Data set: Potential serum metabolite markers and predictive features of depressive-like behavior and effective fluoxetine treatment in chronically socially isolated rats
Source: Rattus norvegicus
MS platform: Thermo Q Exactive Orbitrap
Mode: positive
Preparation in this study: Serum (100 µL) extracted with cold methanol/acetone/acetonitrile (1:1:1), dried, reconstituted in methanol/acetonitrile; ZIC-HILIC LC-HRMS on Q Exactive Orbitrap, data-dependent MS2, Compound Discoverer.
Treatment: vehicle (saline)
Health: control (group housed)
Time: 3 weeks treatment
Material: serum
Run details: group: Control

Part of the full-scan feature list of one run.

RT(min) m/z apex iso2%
5.55 257.112 4.2e4 -
5.55 627.532 4.2e4 -
5.55 465.284 3.6e4 -
5.55 165.091 3.2e4 -
5.55 202.107 2.4e4 -
5.55 247.245 2.3e4 -
5.55 97.039 2.2e4 -
5.55 99.063 2.2e4 -
5.55 121.101 2.0e4 -
5.61 162.055 1.1e6 -
5.61 163.085 6.6e5 -
5.61 278.232 1.9e5 -
5.61 585.269 1.8e5 -
5.61 146.059 1.7e5 -
5.61 294.126 1.6e5 -
5.61 320.034 9.9e4 -
5.61 202.053 8.7e4 -
5.61 256.109 8.1e4 -
5.61 266.174 7.3e4 -
5.61 263.087 5.4e4 -
5.61 126.022 4.4e4 -
5.61 544.310 4.2e4 -
5.61 604.273 3.2e4 -
5.61 224.128 2.2e4 -
5.61 258.106 1.9e4 -
5.66 60.045 6.4e5 -
5.66 233.113 4.1e5 -
5.66 454.388 2.7e5 -
5.66 127.123 2.2e5 -
5.66 170.117 2.0e5 -
5.66 842.493 1.6e5 14
5.66 456.404 1.4e5 -
5.66 250.037 8.5e4 -
5.66 416.110 7.3e4 -
5.66 342.263 7.3e4 -
5.66 263.993 7.1e4 -
5.66 240.195 7.0e4 -
5.66 184.036 5.9e4 -
5.66 498.323 5.3e4 -
5.66 280.048 5.2e4 -
